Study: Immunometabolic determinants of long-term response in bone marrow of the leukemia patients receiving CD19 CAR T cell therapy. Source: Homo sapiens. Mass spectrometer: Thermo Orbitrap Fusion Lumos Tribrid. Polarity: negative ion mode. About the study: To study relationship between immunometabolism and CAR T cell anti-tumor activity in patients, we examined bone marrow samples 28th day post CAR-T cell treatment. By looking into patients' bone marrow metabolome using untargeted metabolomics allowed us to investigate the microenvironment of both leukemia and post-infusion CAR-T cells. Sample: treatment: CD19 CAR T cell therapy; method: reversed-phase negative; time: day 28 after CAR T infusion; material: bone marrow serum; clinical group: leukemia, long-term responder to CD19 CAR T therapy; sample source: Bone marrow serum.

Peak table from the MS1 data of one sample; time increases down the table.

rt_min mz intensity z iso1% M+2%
5.91 553.1032 1.0e6 1 23 9
5.91 188.9864 5.2e5 1 6 -
5.91 328.8946 2.0e5 - - -
5.92 202.9133 3.5e5 - - -
5.92 610.0774 2.2e5 1 23 -
5.93 336.1203 3.7e5 - - -
5.93 580.1509 3.1e5 1 24 -
5.93 334.9114 2.6e5 - - -
5.93 318.1098 2.5e5 - - -
5.93 598.1138 1.3e6 1 22 9
5.94 315.8640 2.9e5 - - -
5.94 578.1601 2.3e5 - - -
5.95 170.9416 1.3e6 - - -
5.95 197.9403 8.2e5 - - -
5.95 200.9332 6.2e5 - - -
5.95 248.9188 6.0e5 - - -
5.95 199.9363 5.1e5 - - -
5.95 142.9466 4.3e5 - - -
5.95 278.8741 2.4e5 - - -
5.95 411.1275 2.2e5 - - -
5.96 114.9516 7.0e5 - - -
5.96 227.1038 3.2e5 - - -
5.96 231.0875 2.9e5 - - -
5.97 206.9726 8.6e5 1 6 -
5.97 255.8222 7.1e5 - - -
5.97 257.8192 6.8e5 - - -
5.97 178.9778 5.7e5 - - -
5.97 219.8455 5.2e5 - - -
5.97 256.9552 4.9e5 - - -
5.97 197.8081 4.4e5 - - -
5.97 215.8685 4.3e5 - - -
5.97 205.8397 4.0e5 - - -
5.97 207.8367 3.7e5 - - -
5.97 195.8111 3.2e5 - - -
5.97 217.8656 2.7e5 - - -
5.97 259.8161 2.6e5 - - -
5.97 265.8509 2.3e5 - - -
5.97 199.8050 2.1e5 - - -
5.98 160.8422 4.5e5 - - -
5.98 188.9077 4.3e5 - - -
5.98 481.1579 3.3e5 - - -
5.98 291.1087 3.0e5 - - -
5.98 571.3001 2.6e5 1 28 -
5.98 125.8732 2.0e5 - - -
5.99 129.0557 3.3e5 - - -
6.00 941.9282 5.5e5 2 101 -
6.00 775.3765 3.7e5 1 41 -
6.02 259.1299 1.3e6 1 13 -
6.02 465.1630 1.1e6 1 22 -
6.02 281.1118 2.4e5 - - -
6.03 166.1325 1.1e6 1 8 -
6.03 615.1182 1.1e6 1 27 11
6.03 298.1410 7.5e5 1 17 -
6.03 277.0863 5.0e5 - - -
6.03 232.0650 2.6e5 - - -
6.04 545.0746 1.1e6 1 20 10
6.04 585.0203 3.2e5 1 30 -
6.04 567.0563 2.4e5 - - -
6.04 925.4515 2.3e5 - - -
6.04 576.0041 2.0e5 1 48 -
6.06 158.0823 3.9e5 - - -
6.06 190.0544 2.4e5 - - -
6.07 493.0820 2.8e5 - - -
6.09 822.2911 2.5e5 - - -
6.11 684.1073 2.0e5 1 28 -
6.11 465.1628 2.8e5 - - -
6.11 332.1254 2.3e5 - - -
6.12 294.0556 6.0e5 1 11 -
6.12 538.0750 3.9e5 1 22 -
6.12 474.0373 3.7e5 1 18 -
6.12 492.0696 1.9e5 - - -
6.15 293.1145 8.7e5 1 14 -
6.15 1038.0380 2.1e5 2 135 -
6.16 328.1516 5.7e5 - - -
6.16 334.0635 2.6e5 - - -
6.17 162.8392 4.4e5 - - -
6.17 170.8333 2.0e5 - - -
6.19 390.0435 2.4e5 - - -
6.20 354.0878 2.8e5 - - -
6.21 524.0140 9.1e5 1 17 -
6.21 533.9694 9.0e5 1 22 29
6.21 517.9972 8.8e5 1 14 -
6.21 532.9614 6.8e5 - - -
6.21 578.9673 5.7e5 1 24 -
6.21 495.9719 5.4e5 1 21 -
6.21 609.9654 5.2e5 1 27 22
6.21 515.9787 4.7e5 1 24 -
6.21 465.0082 4.1e5 - - -
6.21 913.0594 3.9e5 - - -
6.21 539.9816 3.1e5 - - -
6.21 677.9526 2.9e5 - - -
6.21 513.9842 2.8e5 1 27 -
6.21 472.0004 2.8e5 - - -
6.21 591.9602 2.6e5 - - -
6.21 531.9487 2.3e5 - - -
6.21 540.9819 2.3e5 - - -
6.21 555.9514 2.1e5 - - -
6.21 348.0079 2.1e5 - - -
6.21 502.0198 2.0e5 - - -
6.21 592.0018 2.0e5 - - -
6.21 108.5111 2.0e5 - - -
6.21 628.9501 1.9e5 - - -
6.22 634.2825 1.0e6 1 26 -
6.22 720.2332 2.7e5 - - -
6.23 534.2573 2.4e5 - - -
6.25 205.8397 2.2e5 - - -
6.25 296.0712 5.0e5 - - -
6.26 795.3482 3.1e5 2 72 -
6.28 527.9981 1.3e6 1 24 16
6.28 556.0403 1.2e6 1 21 9
6.28 565.9954 8.5e5 1 20 17
6.28 564.9877 6.8e5 - - -
6.28 550.0236 6.1e5 1 21 -
6.28 548.0053 6.1e5 1 22 16
6.28 595.9861 5.5e5 1 23 14
6.28 610.9938 4.8e5 1 24 -
6.28 977.1119 4.7e5 1 33 -
6.28 518.9824 4.5e5 - - -
6.28 628.1246 4.0e5 1 34 -
6.28 995.0771 3.9e5 - - -
6.28 632.9758 3.6e5 - - -
6.28 623.9868 3.4e5 1 26 -
6.28 519.9894 3.2e5 - - -
6.28 521.9905 3.1e5 - - -
6.28 587.9783 3.0e5 - - -
6.28 572.0084 3.0e5 - - -
6.28 546.0111 3.0e5 - - -
6.28 116.5176 2.7e5 - - -
6.28 386.1140 2.5e5 - - -
6.28 709.9790 2.4e5 - - -
6.28 178.2977 2.4e5 - - -
6.28 563.9747 2.3e5 - - -
6.28 504.0239 2.2e5 - - -
6.28 380.0339 2.1e5 - - -
6.28 641.9917 2.0e5 - - -
6.29 624.0411 5.4e5 - - -
6.29 1075.5183 2.7e5 - - -
6.29 424.0673 2.5e5 - - -
6.32 612.7680 1.2e6 2 60 -
6.32 1204.5597 9.6e5 1 66 21
6.32 632.7413 5.0e5 2 60 -
6.32 628.2333 2.0e5 2 108 -
6.33 520.2390 1.2e6 1 20 -
6.33 630.2881 1.1e6 2 63 -
6.33 684.7949 2.5e5 - - -
6.33 606.1908 2.0e5 - - -
6.34 1040.4781 3.0e5 1 51 -
6.35 165.0194 6.9e5 1 10 -
6.36 171.0122 7.5e5 1 8 -
6.37 159.0663 4.9e5 - - -
6.37 363.1199 4.5e5 - - -
6.38 178.0510 3.4e5 - - -
6.39 197.0432 3.9e5 - - -
6.39 282.9938 2.8e5 - - -
6.39 319.9838 2.0e5 - - -
6.40 762.2812 7.9e5 2 74 -
6.40 239.9031 6.0e5 - - -
6.40 757.7731 5.9e5 2 90 -
6.40 225.8974 5.0e5 - - -
6.40 615.1191 4.7e5 - - -
6.40 753.2987 3.9e5 2 68 -
6.40 176.9980 3.3e5 - - -
6.40 750.2916 3.2e5 2 64 -
6.40 229.8743 3.1e5 - - -
6.40 773.2721 2.7e5 - - -
6.40 424.0945 2.5e5 - - -
6.40 230.9559 2.0e5 - - -
6.40 129.9364 2.0e5 - - -
6.40 768.7642 1.9e5 2 112 -
6.41 162.9825 2.7e5 - - -
6.42 197.8081 4.0e5 - - -
6.42 195.8110 2.8e5 - - -
6.42 199.8050 1.9e5 - - -
6.43 331.0914 4.8e5 - - -
6.43 145.0619 4.8e5 - - -
6.43 205.8397 2.4e5 - - -
6.44 238.0697 8.2e5 - - -
6.44 324.0206 6.7e5 - - -
6.44 361.0104 4.3e5 - - -
6.44 974.9675 3.3e5 2 94 -
6.44 895.9406 2.7e5 2 84 -
6.44 207.8367 2.3e5 - - -
6.44 300.0404 2.2e5 - - -
6.47 524.0765 1.2e6 1 23 9
6.48 689.2838 2.1e5 2 71 -
6.49 747.3690 6.8e5 1 40 -
6.49 114.9516 5.6e5 - - -
6.49 763.3274 3.0e5 - - -
6.50 817.8100 8.7e5 2 68 -
6.50 460.1036 6.1e5 1 22 -
6.50 450.0750 4.6e5 1 15 31
6.50 294.0556 3.9e5 - - -
6.50 482.0855 3.8e5 - - -
6.50 833.2752 2.5e5 2 107 -
6.51 837.7827 2.5e5 2 82 -
6.51 478.1987 2.1e5 - - -
6.54 441.2359 1.2e6 1 20 -
6.54 444.0722 6.3e5 1 16 -
6.54 486.0828 6.2e5 1 21 -
6.54 782.2913 3.0e5 2 78 -
6.54 835.3485 2.4e5 - - -
6.55 572.9995 1.3e6 1 29 -
6.55 252.0449 1.2e6 1 10 -
6.55 528.0022 8.7e5 1 25 16
6.55 879.1430 8.5e5 1 35 -
6.55 486.0358 7.1e5 1 21 44
6.55 564.0519 6.1e5 1 21 -
6.55 558.0349 5.7e5 - - -
6.55 156.0125 4.7e5 - - -
6.55 603.9980 3.4e5 - - -
6.55 888.4472 3.3e5 1 57 -
6.55 510.0105 2.7e5 - - -
6.55 450.0591 2.5e5 1 21 -
6.55 640.9870 2.2e5 - - -
6.55 622.9825 2.1e5 - - -
6.55 535.0145 2.0e5 - - -
6.55 534.0148 2.0e5 - - -
6.55 562.9708 2.0e5 - - -
6.55 632.0397 1.9e5 - - -
6.56 121.0295 2.7e5 - - -
6.57 649.2849 4.3e5 - - -
6.58 625.2999 1.3e6 1 34 9
6.59 215.0924 5.0e5 1 11 -
6.59 603.1387 2.1e5 - - -
6.59 1046.5320 2.0e5 2 99 -
6.59 612.0860 2.0e5 - - -
6.60 1089.4136 1.3e6 1 57 20
6.60 480.0868 6.1e5 1 25 -
6.60 555.1941 2.8e5 2 79 -
6.60 558.1679 2.4e5 - - -
6.60 265.0307 2.1e5 - - -
6.61 282.9938 1.2e6 1 10 6
6.61 187.0144 3.5e5 - - -
6.61 573.1057 2.5e5 - - -
6.61 274.9859 2.4e5 - - -
6.61 236.9885 2.3e5 - - -
6.61 367.0514 2.2e5 - - -
6.61 404.0415 2.2e5 - - -
6.62 281.1006 1.2e6 1 14 -
6.62 319.9837 8.3e5 1 9 -
6.62 462.0959 7.9e5 - - -
6.62 259.0136 5.7e5 1 9 -
6.62 440.1137 3.9e5 - - -
6.62 558.1001 3.7e5 1 29 -
6.62 273.9781 2.7e5 - - -
6.62 658.0887 2.5e5 - - -
6.62 241.1195 2.3e5 - - -
6.62 343.0711 1.9e5 - - -
6.63 424.0437 1.3e6 1 14 -
6.63 373.0459 9.7e5 1 15 -
6.63 523.0600 9.7e5 - - -
6.63 621.1076 8.0e5 1 32 -
6.63 378.0377 7.1e5 1 12 -
6.63 346.0271 6.1e5 - - -
6.63 463.9889 5.7e5 - - -
6.63 500.9786 4.8e5 - - -
6.63 259.1186 3.5e5 - - -
6.63 134.0611 3.2e5 - - -
6.63 583.0961 2.9e5 - - -
6.63 480.9210 2.7e5 - - -
6.63 348.0239 2.4e5 - - -
6.63 472.8892 2.2e5 - - -
6.63 470.8920 2.1e5 - - -
6.63 368.0089 1.9e5 - - -
6.63 482.9179 1.9e5 - - -
6.65 527.6923 3.7e5 - - -
6.65 279.9896 2.7e5 - - -
6.66 265.8509 2.0e5 - - -
6.67 827.3219 3.9e5 1 51 -
6.67 379.1276 2.3e5 - - -
6.69 595.7533 6.3e5 2 55 -
6.70 523.7261 9.5e5 2 53 -
6.70 1048.4590 5.7e5 1 52 -
6.70 186.1136 4.9e5 - - -
6.70 713.2792 2.0e5 - - -
6.71 590.3678 7.1e5 1 29 -
6.71 552.2371 2.7e5 2 61 -
6.71 359.1249 2.0e5 - - -
6.72 280.9929 5.4e5 - - -
6.72 282.9911 5.2e5 - - -
6.72 444.0722 4.3e5 - - -
6.73 942.3483 2.5e5 1 53 -
6.73 563.2107 2.4e5 2 69 -
6.73 209.0455 4.7e5 - - -
6.74 131.0714 6.1e5 - - -
6.74 664.2584 3.7e5 2 63 -
6.75 862.3957 7.5e5 1 44 -
6.75 542.1055 3.9e5 - - -
6.75 243.1350 3.8e5 - - -
6.76 1068.5365 6.2e5 2 113 -
6.76 1112.0528 5.5e5 2 118 -
6.76 217.1081 2.9e5 - - -
6.77 528.0897 3.0e5 - - -
6.78 1194.5744 1.2e6 2 127 -
6.78 188.9981 3.5e5 - - -
6.78 352.8537 1.9e5 - - -
6.79 456.2009 2.5e5 1 23 -
6.80 969.3603 7.0e5 1 42 -
6.80 492.0698 4.7e5 - - -
6.80 538.0752 3.6e5 - - -
6.80 484.1765 3.4e5 - - -
6.80 294.0556 2.8e5 - - -
6.81 172.0980 2.7e5 - - -
6.82 740.2903 1.1e6 1 40 -
6.82 613.2378 2.5e5 - - -
6.82 285.9085 2.1e5 - - -
6.86 598.2526 3.5e5 - - -
6.86 195.0640 2.1e5 - - -
6.86 626.2474 2.0e5 - - -
6.88 867.3021 3.3e5 - - -
6.88 859.2926 3.2e5 - - -
6.88 193.0700 2.2e5 - - -
6.88 812.2810 2.2e5 1 66 -
6.88 849.3378 2.1e5 - - -
6.89 728.7689 2.8e5 2 57 -
6.90 855.3173 7.5e5 1 44 -
6.90 487.3061 3.1e5 - - -
6.90 497.3349 2.2e5 - - -
6.90 151.0708 6.4e5 - - -
6.92 819.8881 4.8e5 2 90 -
6.93 381.0762 4.0e5 1 17 -
6.95 255.8222 6.9e5 - - -
6.95 257.8192 6.6e5 - - -
6.95 212.0022 4.2e5 - - -
6.95 197.8080 3.5e5 - - -
6.95 205.8397 3.4e5 - - -
6.95 207.8367 3.1e5 - - -
6.95 221.8425 3.1e5 - - -
6.95 259.8161 2.4e5 - - -
6.95 195.8110 2.3e5 - - -
6.95 164.9273 2.2e5 - - -
6.97 599.2517 5.2e5 1 43 -
6.97 303.1462 3.1e5 - - -
6.97 1017.9881 2.8e5 2 107 -
6.98 462.0251 6.6e5 1 16 -
6.98 760.3532 5.8e5 1 43 -
6.98 525.0346 2.4e5 1 27 -
6.99 165.0557 1.4e6 1 11 -
7.00 206.0822 4.8e5 - - -
7.00 207.0856 4.6e5 - - -
7.00 587.1215 2.7e5 - - -
7.00 273.0979 2.1e5 - - -
7.02 273.1244 9.7e5 1 16 -
7.02 385.1018 2.2e5 - - -
7.02 955.4895 2.2e5 - - -
7.02 136.0404 2.1e5 - - -
7.02 347.9966 7.0e5 1 14 -
7.02 217.1081 5.1e5 - - -
7.03 687.7100 9.3e5 2 90 -
7.03 211.0975 9.1e5 - - -
7.03 692.2179 8.4e5 2 62 -
7.03 320.0854 5.4e5 1 35 -
7.03 153.0194 5.1e5 - - -
7.03 683.2358 4.9e5 2 92 -
7.03 1060.0234 4.7e5 2 144 -
7.03 680.2281 3.8e5 2 66 -
7.03 121.0444 3.7e5 - - -
7.03 277.0692 3.7e5 - - -
7.03 703.2083 3.4e5 - - -
7.03 691.2192 2.1e5 2 98 -
7.04 813.4031 1.2e6 2 81 -
7.04 745.1030 5.5e5 1 34 -
7.04 178.2958 2.7e5 - - -
7.06 600.1276 1.3e6 1 22 -
7.06 599.1243 1.0e6 - - -
7.07 471.1510 3.5e5 - - -
7.07 476.1613 2.6e5 - - -
7.08 130.9925 5.6e5 - - -
7.08 272.0539 3.4e5 - - -
7.08 236.0929 3.1e5 - - -
7.09 351.1108 5.4e5 - - -
7.09 127.0764 4.1e5 - - -
7.10 718.7539 1.2e6 2 62 -
7.10 715.7464 9.5e5 2 64 -
7.10 727.7360 8.6e5 2 56 -
7.10 638.1353 5.8e5 1 26 -
7.10 261.1343 5.7e5 - - -
7.10 470.1383 5.7e5 - - -
7.10 734.2192 5.0e5 2 111 -
7.10 718.7273 4.8e5 2 72 -
7.10 726.7376 3.1e5 2 95 -
7.10 738.7272 3.0e5 2 63 -
7.10 697.2009 2.9e5 - - -
7.10 229.1081 2.0e5 - - -
7.12 381.0762 5.8e5 1 17 -
7.12 197.0820 4.6e5 - - -
7.13 359.1248 4.8e5 - - -
7.13 1060.8117 4.8e5 3 111 -
7.14 841.9135 1.4e6 2 80 -
7.14 1299.0967 3.4e5 - - -
7.14 1299.5974 2.3e5 - - -
7.14 617.2095 2.0e5 1 38 -
7.14 321.0859 1.9e5 - - -
7.15 699.2706 4.1e5 - - -
7.15 485.1667 3.7e5 - - -
7.15 631.1889 3.1e5 - - -
7.15 178.2955 2.6e5 - - -
7.15 231.1238 2.1e5 - - -
7.15 709.7590 2.0e5 - - -
7.16 939.9378 4.4e5 2 107 -
